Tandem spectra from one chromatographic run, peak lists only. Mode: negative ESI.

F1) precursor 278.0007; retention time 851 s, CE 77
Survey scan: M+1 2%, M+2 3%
mass/charge & norm. int. \\
50.3320 & 84.7 \\
54.4722 & 80.6 \\
58.7388 & 82.4 \\
83.2121 & 84.3 \\
88.9928 & 100.0 \\
119.0667 & 86.3 \\
124.0467 & 86.7 \\

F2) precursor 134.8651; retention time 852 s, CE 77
mass/charge & norm. int. \\
40.5937 & 2.3 \\
48.2474 & 2.8 \\
64.1120 & 2.8 \\
66.8441 & 2.7 \\
99.9259 & 16.5 \\
134.8658 & 100.0 \\

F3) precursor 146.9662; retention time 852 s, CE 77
mass/charge & norm. int. \\
45.9934 & 3.5 \\
61.9885 & 100.0 \\
76.0389 & 2.8 \\
129.0200 & 4.7 \\

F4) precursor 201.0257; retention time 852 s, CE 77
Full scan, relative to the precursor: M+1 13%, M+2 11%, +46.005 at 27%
mass/charge & norm. int. \\
59.0139 & 100.0 \\
86.2948 & 5.6 \\
115.6290 & 6.0 \\
160.8320 & 6.5 \\

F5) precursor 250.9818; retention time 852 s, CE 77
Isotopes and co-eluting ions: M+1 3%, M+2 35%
mass/charge & norm. int. \\
59.5464 & 69.1 \\
140.5691 & 72.7 \\
146.2723 & 100.0 \\

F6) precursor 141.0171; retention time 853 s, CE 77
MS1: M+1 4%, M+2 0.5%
mass/charge & norm. int. \\
59.0139 & 100.0 \\

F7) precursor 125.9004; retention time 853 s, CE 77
mass/charge & norm. int. \\
42.7111 & 3.2 \\
60.9695 & 2.8 \\
102.8294 & 3.2 \\
117.9329 & 2.8 \\
125.9001 & 100.0 \\

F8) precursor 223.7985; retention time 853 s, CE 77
mass/charge & norm. int. \\
79.0847 & 8.9 \\
94.0182 & 10.2 \\
123.9022 & 96.7 \\
125.9000 & 100.0 \\
223.7982 & 25.5 \\

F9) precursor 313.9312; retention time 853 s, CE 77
mass/charge & norm. int. \\
61.9886 & 100.0 \\
100.9078 & 27.3 \\
103.9505 & 20.7 \\
264.8343 & 22.5 \\

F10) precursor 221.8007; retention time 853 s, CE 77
mass/charge & norm. int. \\
99.9782 & 8.0 \\
123.9023 & 100.0 \\
221.8021 & 11.5 \\

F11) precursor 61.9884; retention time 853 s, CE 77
mass/charge & norm. int. \\
45.9935 & 6.6 \\
61.9885 & 100.0 \\

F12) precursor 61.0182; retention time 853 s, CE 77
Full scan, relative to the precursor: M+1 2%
mass/charge & norm. int. \\
61.0182 & 100.0 \\

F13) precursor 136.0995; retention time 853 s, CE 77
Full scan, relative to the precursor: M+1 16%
mass/charge & norm. int. \\
42.9405 & 4.0 \\
91.0510 & 5.1 \\
136.0997 & 100.0 \\

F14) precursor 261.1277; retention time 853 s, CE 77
mass/charge & norm. int. \\
70.9638 & 7.4 \\
97.9843 & 8.3 \\
136.0994 & 100.0 \\
179.1248 & 33.4 \\

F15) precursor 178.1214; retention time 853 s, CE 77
mass/charge & norm. int. \\
55.9136 & 5.0 \\
59.0509 & 5.0 \\
76.0803 & 6.1 \\
135.0962 & 100.0 \\
136.0997 & 31.6 \\
161.1598 & 5.7 \\
178.1234 & 8.1 \\

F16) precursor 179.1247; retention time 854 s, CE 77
mass/charge & norm. int. \\
42.0179 & 4.7 \\
119.0731 & 1.2 \\
136.0719 & 1.0 \\
136.0996 & 100.0 \\
162.0980 & 3.2 \\
179.1248 & 7.9 \\

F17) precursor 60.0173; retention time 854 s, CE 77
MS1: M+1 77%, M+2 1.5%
mass/charge & norm. int. \\
60.0173 & 100.0 \\

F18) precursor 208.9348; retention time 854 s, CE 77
mass/charge & norm. int. \\
50.4763 & 76.6 \\
51.0748 & 78.9 \\
68.4550 & 83.6 \\
70.0402 & 91.1 \\
102.2046 & 100.0 \\
151.1205 & 88.0 \\
170.7335 & 89.7 \\
188.5470 & 94.4 \\

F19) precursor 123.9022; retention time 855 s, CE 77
mass/charge & norm. int. \\
79.5445 & 1.6 \\
123.9024 & 100.0 \\

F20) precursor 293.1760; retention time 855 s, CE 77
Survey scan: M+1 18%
mass/charge & norm. int. \\
71.0142 & 9.1 \\
81.0427 & 9.0 \\
192.9342 & 8.4 \\
220.1480 & 60.3 \\
221.1548 & 100.0 \\
236.1062 & 58.3 \\

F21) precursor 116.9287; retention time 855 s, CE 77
mass/charge & norm. int. \\
73.0297 & 30.5 \\
99.9260 & 37.3 \\
116.9286 & 100.0 \\

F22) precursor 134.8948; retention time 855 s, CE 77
mass/charge & norm. int. \\
42.8243 & 6.7 \\
44.6747 & 5.2 \\
59.7873 & 5.6 \\
99.9259 & 16.4 \\
134.8949 & 100.0 \\

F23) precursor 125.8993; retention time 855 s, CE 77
mass/charge & norm. int. \\
42.5180 & 2.6 \\
42.9267 & 2.6 \\
63.3848 & 2.7 \\
77.5576 & 2.6 \\
81.5002 & 2.5 \\
125.9000 & 100.0 \\

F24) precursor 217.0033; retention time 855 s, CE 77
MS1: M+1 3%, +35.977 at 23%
mass/charge & norm. int. \\
59.0140 & 100.0 \\
99.7662 & 7.3 \\
116.3847 & 9.1 \\
174.9928 & 28.1 \\

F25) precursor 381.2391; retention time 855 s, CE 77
mass/charge & norm. int. \\
136.0997 & 100.0 \\
162.0985 & 6.4 \\
169.0036 & 5.7 \\
179.1245 & 42.9 \\
267.1782 & 7.1 \\

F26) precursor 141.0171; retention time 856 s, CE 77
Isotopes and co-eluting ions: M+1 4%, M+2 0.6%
mass/charge & norm. int. \\
59.0140 & 100.0 \\

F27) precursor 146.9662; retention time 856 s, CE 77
mass/charge & norm. int. \\
57.9758 & 3.5 \\
61.9885 & 100.0 \\
111.0574 & 3.9 \\
129.0191 & 3.5 \\

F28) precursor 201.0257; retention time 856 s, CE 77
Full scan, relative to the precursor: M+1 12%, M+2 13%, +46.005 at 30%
mass/charge & norm. int. \\
59.0140 & 100.0 \\
133.9510 & 7.9 \\
152.1185 & 9.0 \\
157.0365 & 10.4 \\
201.0254 & 13.1 \\

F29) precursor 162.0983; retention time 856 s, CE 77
mass/charge & norm. int. \\
42.0180 & 100.0 \\
83.0425 & 18.7 \\
105.1348 & 18.6 \\
119.0735 & 26.0 \\
162.0988 & 30.8 \\

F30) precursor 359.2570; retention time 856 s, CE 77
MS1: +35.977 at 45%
mass/charge & norm. int. \\
57.9945 & 26.4 \\
92.9116 & 25.3 \\
136.0998 & 100.0 \\
136.1288 & 28.8 \\
164.0652 & 29.1 \\
171.9619 & 30.4 \\
179.1258 & 70.6 \\
191.2029 & 29.3 \\

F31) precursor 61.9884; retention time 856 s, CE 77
mass/charge & norm. int. \\
45.9935 & 6.8 \\
61.9885 & 100.0 \\

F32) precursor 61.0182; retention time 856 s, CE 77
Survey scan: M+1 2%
mass/charge & norm. int. \\
61.0182 & 100.0 \\

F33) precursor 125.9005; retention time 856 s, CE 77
mass/charge & norm. int. \\
44.9490 & 2.6 \\
55.8585 & 2.5 \\
59.1289 & 2.4 \\
83.5475 & 3.2 \\
108.9261 & 2.7 \\
125.9001 & 100.0 \\

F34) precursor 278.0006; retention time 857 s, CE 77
mass/charge & norm. int. \\
53.7755 & 71.5 \\
54.3158 & 69.3 \\
55.3979 & 66.2 \\
59.3407 & 66.8 \\
59.7546 & 70.3 \\
61.9885 & 95.8 \\
63.0431 & 66.8 \\
79.1940 & 77.4 \\
138.0779 & 71.5 \\
217.3285 & 100.0 \\

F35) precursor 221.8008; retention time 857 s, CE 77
mass/charge & norm. int. \\
56.7663 & 8.3 \\
63.3361 & 7.2 \\
111.3204 & 8.3 \\
123.9022 & 100.0 \\
140.6202 & 10.8 \\
221.8009 & 10.9 \\

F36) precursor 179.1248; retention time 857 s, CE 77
mass/charge & norm. int. \\
42.0180 & 5.6 \\
119.0727 & 1.9 \\
136.0997 & 100.0 \\
162.0981 & 3.7 \\
179.1248 & 8.5 \\

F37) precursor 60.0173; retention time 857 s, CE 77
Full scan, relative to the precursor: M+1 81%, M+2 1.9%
mass/charge & norm. int. \\
60.0173 & 100.0 \\

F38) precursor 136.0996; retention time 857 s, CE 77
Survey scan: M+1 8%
mass/charge & norm. int. \\
61.8905 & 3.2 \\
91.0507 & 5.3 \\
136.0997 & 100.0 \\

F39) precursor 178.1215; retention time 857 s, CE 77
mass/charge & norm. int. \\
42.0179 & 7.9 \\
52.9697 & 4.2 \\
128.8489 & 4.6 \\
135.0961 & 100.0 \\
136.0996 & 28.6 \\
178.1234 & 8.3 \\

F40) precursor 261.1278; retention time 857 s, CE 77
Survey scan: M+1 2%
mass/charge & norm. int. \\
73.8798 & 5.9 \\
126.9527 & 5.7 \\
136.0996 & 100.0 \\
179.1254 & 33.7 \\
229.9908 & 6.6 \\

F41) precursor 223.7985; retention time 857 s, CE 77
mass/charge & norm. int. \\
123.9022 & 83.7 \\
125.8998 & 100.0 \\
210.0130 & 10.3 \\
223.7983 & 17.3 \\

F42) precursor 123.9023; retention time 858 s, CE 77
mass/charge & norm. int. \\
45.0726 & 1.8 \\
53.9092 & 1.9 \\
94.0302 & 3.0 \\
123.9023 & 100.0 \\

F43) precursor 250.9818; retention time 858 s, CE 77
mass/charge & norm. int. \\
108.3319 & 91.8 \\
138.9536 & 100.0 \\
156.4012 & 89.6 \\
160.2262 & 93.5 \\
192.5784 & 94.7 \\
210.6049 & 99.4 \\
214.5535 & 93.0 \\

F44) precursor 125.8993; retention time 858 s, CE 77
mass/charge & norm. int. \\
45.0515 & 3.1 \\
47.9067 & 2.6 \\
57.0468 & 2.6 \\
125.9001 & 100.0 \\

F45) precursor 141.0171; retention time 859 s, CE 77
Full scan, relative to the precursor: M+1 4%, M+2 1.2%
mass/charge & norm. int. \\
59.0140 & 100.0 \\

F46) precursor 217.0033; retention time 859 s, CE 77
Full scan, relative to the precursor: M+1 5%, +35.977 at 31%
mass/charge & norm. int. \\
59.0139 & 100.0 \\
76.0707 & 8.0 \\
114.9368 & 9.1 \\
174.9932 & 29.3 \\

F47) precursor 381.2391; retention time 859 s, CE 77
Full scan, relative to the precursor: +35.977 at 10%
mass/charge & norm. int. \\
67.9089 & 6.7 \\
73.8814 & 6.5 \\
136.0998 & 100.0 \\
143.1037 & 6.8 \\
161.9862 & 6.7 \\
162.0982 & 7.7 \\
179.1254 & 40.9 \\
325.0482 & 6.9 \\
333.7448 & 7.1 \\

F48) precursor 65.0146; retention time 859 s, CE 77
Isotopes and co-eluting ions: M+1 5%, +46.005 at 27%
mass/charge & norm. int. \\
41.4692 & 5.3 \\
65.0147 & 100.0 \\

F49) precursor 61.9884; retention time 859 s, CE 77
mass/charge & norm. int. \\
45.9936 & 6.7 \\
61.9885 & 100.0 \\

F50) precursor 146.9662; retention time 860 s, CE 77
mass/charge & norm. int. \\
40.9373 & 2.5 \\
45.9936 & 3.8 \\
61.9885 & 100.0 \\
133.1712 & 2.8 \\

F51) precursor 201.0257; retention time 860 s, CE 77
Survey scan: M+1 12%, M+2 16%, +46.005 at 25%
mass/charge & norm. int. \\
45.9087 & 7.5 \\
51.0331 & 6.1 \\
57.8969 & 7.5 \\
59.0140 & 100.0 \\
62.0452 & 6.1 \\
72.0370 & 6.2 \\
74.9828 & 6.1 \\
78.9166 & 6.4 \\
79.9800 & 7.4 \\
81.9761 & 6.4 \\
114.0189 & 6.6 \\
167.9659 & 6.1 \\
183.1367 & 6.1 \\
194.7836 & 6.1 \\

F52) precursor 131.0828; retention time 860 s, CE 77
mass/charge & norm. int. \\
87.0455 & 52.4 \\
131.0825 & 100.0 \\

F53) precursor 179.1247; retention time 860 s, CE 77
mass/charge & norm. int. \\
42.0179 & 5.0 \\
119.0730 & 1.4 \\
136.0996 & 100.0 \\
162.0984 & 3.7 \\
179.1248 & 8.1 \\

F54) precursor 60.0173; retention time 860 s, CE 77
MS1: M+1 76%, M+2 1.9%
mass/charge & norm. int. \\
60.0173 & 100.0 \\

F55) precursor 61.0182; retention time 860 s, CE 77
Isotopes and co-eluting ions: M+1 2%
mass/charge & norm. int. \\
61.0182 & 100.0 \\

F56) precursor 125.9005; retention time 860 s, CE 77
mass/charge & norm. int. \\
44.4820 & 3.3 \\
49.8439 & 2.7 \\
78.7920 & 2.3 \\
92.9883 & 2.7 \\
101.1609 & 2.5 \\
117.3406 & 2.8 \\
122.8859 & 2.5 \\
125.9001 & 100.0 \\

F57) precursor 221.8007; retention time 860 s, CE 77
mass/charge & norm. int. \\
54.4164 & 9.6 \\
123.9024 & 100.0 \\
159.8524 & 9.7 \\
187.0547 & 8.9 \\
219.6316 & 8.8 \\

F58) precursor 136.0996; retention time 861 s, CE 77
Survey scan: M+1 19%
mass/charge & norm. int. \\
117.9653 & 3.9 \\
136.0996 & 100.0 \\

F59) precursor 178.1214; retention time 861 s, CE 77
mass/charge & norm. int. \\
42.0180 & 5.5 \\
45.9010 & 5.5 \\
70.8977 & 5.1 \\
106.0619 & 5.0 \\
135.0964 & 100.0 \\
136.0999 & 23.4 \\
178.1221 & 9.2 \\

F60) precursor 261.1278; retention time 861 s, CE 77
mass/charge & norm. int. \\
66.1522 & 6.5 \\
94.8449 & 6.2 \\
124.3593 & 7.3 \\
136.0996 & 100.0 \\
179.1245 & 33.6 \\
256.0250 & 7.0 \\

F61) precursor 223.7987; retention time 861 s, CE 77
mass/charge & norm. int. \\
102.9169 & 10.7 \\
123.9024 & 99.3 \\
125.8999 & 100.0 \\
223.7986 & 17.6 \\

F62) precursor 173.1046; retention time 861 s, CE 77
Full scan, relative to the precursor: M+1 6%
mass/charge & norm. int. \\
41.0146 & 4.0 \\
76.9701 & 14.1 \\
79.0673 & 1.1 \\
92.8707 & 1.1 \\
94.9807 & 1.3 \\
114.0562 & 1.9 \\
131.0829 & 100.0 \\
131.1239 & 1.2 \\
154.9476 & 50.4 \\
156.0786 & 2.7 \\
173.1046 & 8.0 \\

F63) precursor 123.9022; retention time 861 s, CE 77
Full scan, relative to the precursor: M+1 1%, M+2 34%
mass/charge & norm. int. \\
48.7792 & 1.9 \\
66.4963 & 2.5 \\
94.0298 & 4.0 \\
121.8174 & 1.9 \\
123.9023 & 100.0 \\

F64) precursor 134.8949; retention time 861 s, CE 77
mass/charge & norm. int. \\
94.1813 & 3.2 \\
99.9262 & 14.2 \\
109.2074 & 3.1 \\
134.8949 & 100.0 \\

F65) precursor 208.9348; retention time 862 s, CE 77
mass/charge & norm. int. \\
51.8874 & 81.3 \\
80.3031 & 100.0 \\
94.9607 & 92.5 \\
149.2429 & 96.9 \\
170.2126 & 98.2 \\

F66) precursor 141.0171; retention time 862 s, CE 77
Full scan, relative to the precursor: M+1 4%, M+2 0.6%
mass/charge & norm. int. \\
59.0139 & 100.0 \\
141.0182 & 1.3 \\

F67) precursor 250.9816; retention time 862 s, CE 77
mass/charge & norm. int. \\
51.2214 & 86.5 \\
145.6201 & 100.0 \\
170.3084 & 99.4 \\

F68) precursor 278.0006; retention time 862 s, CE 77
mass/charge & norm. int. \\
61.7164 & 99.0 \\
158.7876 & 100.0 \\

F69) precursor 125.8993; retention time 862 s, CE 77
mass/charge & norm. int. \\
50.0507 & 1.9 \\
53.0654 & 2.0 \\
54.0263 & 2.1 \\
58.8917 & 2.0 \\
71.8847 & 2.4 \\
77.9496 & 2.2 \\
79.0888 & 2.1 \\
87.1141 & 2.1 \\
92.1004 & 2.1 \\
92.8753 & 1.9 \\
105.8674 & 2.0 \\
116.9123 & 1.9 \\
124.1357 & 2.1 \\
125.9000 & 100.0 \\

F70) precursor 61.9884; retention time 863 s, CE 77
mass/charge & norm. int. \\
45.9935 & 6.5 \\
61.9885 & 100.0 \\

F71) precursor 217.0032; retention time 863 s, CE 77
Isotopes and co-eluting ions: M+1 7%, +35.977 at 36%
mass/charge & norm. int. \\
59.0139 & 100.0 \\
116.9348 & 10.0 \\
125.8999 & 9.6 \\
174.9927 & 29.9 \\
217.0050 & 11.0 \\

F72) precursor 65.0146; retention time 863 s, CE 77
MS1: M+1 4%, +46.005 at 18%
mass/charge & norm. int. \\
65.0147 & 100.0 \\

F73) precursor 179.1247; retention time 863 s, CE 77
mass/charge & norm. int. \\
42.0180 & 5.5 \\
119.0730 & 1.6 \\
136.0996 & 100.0 \\
162.0984 & 3.2 \\
179.1248 & 8.7 \\

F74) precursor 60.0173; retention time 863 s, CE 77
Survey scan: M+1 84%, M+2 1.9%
mass/charge & norm. int. \\
60.0173 & 100.0 \\

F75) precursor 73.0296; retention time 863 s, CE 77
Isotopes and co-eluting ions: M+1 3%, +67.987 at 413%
mass/charge & norm. int. \\
44.7097 & 4.9 \\
73.0296 & 100.0 \\

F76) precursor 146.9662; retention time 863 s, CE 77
mass/charge & norm. int. \\
45.9936 & 4.6 \\
61.9885 & 100.0 \\
72.9154 & 2.1 \\
129.0205 & 2.9 \\

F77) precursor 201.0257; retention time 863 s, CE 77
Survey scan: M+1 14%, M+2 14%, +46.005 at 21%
mass/charge & norm. int. \\
59.0140 & 100.0 \\
75.0015 & 6.9 \\
170.1806 & 6.9 \\
192.7963 & 7.3 \\

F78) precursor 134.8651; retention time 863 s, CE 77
mass/charge & norm. int. \\
40.1061 & 2.7 \\
46.7837 & 2.6 \\
52.2252 & 3.0 \\
99.9261 & 11.3 \\
134.8658 & 100.0 \\

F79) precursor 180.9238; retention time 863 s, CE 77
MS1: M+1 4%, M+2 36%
mass/charge & norm. int. \\
53.0177 & 15.5 \\
54.0730 & 14.6 \\
83.0253 & 100.0 \\
138.1038 & 21.1 \\
180.9243 & 21.9 \\

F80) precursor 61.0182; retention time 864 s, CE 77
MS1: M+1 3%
mass/charge & norm. int. \\
61.0182 & 100.0 \\

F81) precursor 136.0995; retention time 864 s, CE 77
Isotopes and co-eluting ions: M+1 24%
mass/charge & norm. int. \\
51.8250 & 7.9 \\
66.0414 & 6.6 \\
103.3221 & 7.4 \\
136.0996 & 100.0 \\

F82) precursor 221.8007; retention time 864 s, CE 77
mass/charge & norm. int. \\
62.5184 & 6.9 \\
81.5949 & 8.8 \\
123.9023 & 100.0 \\
125.0257 & 7.6 \\
146.6671 & 8.1 \\
146.7901 & 7.7 \\

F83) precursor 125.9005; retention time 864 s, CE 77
mass/charge & norm. int. \\
51.5467 & 2.6 \\
84.9473 & 2.7 \\
107.8036 & 2.6 \\
125.9001 & 100.0 \\

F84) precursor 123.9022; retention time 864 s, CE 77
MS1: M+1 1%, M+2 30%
mass/charge & norm. int. \\
41.9988 & 2.6 \\
94.0298 & 4.4 \\
97.8561 & 2.0 \\
123.9023 & 100.0 \\

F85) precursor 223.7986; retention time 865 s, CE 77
mass/charge & norm. int. \\
57.7620 & 12.4 \\
75.4476 & 11.2 \\
123.9023 & 97.6 \\
125.8998 & 100.0 \\
223.7996 & 26.0 \\

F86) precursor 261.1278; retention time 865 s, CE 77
mass/charge & norm. int. \\
79.9427 & 7.3 \\
136.0996 & 100.0 \\
179.1245 & 41.1 \\
227.1398 & 7.9 \\

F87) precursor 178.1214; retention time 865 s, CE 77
mass/charge & norm. int. \\
47.7371 & 13.8 \\
49.8600 & 16.1 \\
64.5103 & 16.8 \\
117.2521 & 16.9 \\
135.0964 & 100.0 \\
136.0999 & 32.3 \\
146.1852 & 14.4 \\

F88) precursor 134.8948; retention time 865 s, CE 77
mass/charge & norm. int. \\
99.9259 & 11.6 \\
109.7663 & 2.6 \\
134.8949 & 100.0 \\

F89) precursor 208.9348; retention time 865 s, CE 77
mass/charge & norm. int. \\
58.0803 & 97.0 \\
59.5593 & 100.0 \\
128.2015 & 96.9 \\
134.9449 & 96.6 \\
193.7928 & 92.0 \\

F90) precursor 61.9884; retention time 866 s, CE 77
mass/charge & norm. int. \\
45.9935 & 6.3 \\
61.9885 & 100.0 \\

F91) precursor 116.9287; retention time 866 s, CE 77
mass/charge & norm. int. \\
73.0296 & 12.2 \\
82.9573 & 2.1 \\
99.9260 & 40.9 \\
116.9287 & 100.0 \\

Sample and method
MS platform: Thermo Orbitrap Exploris 240
Preparation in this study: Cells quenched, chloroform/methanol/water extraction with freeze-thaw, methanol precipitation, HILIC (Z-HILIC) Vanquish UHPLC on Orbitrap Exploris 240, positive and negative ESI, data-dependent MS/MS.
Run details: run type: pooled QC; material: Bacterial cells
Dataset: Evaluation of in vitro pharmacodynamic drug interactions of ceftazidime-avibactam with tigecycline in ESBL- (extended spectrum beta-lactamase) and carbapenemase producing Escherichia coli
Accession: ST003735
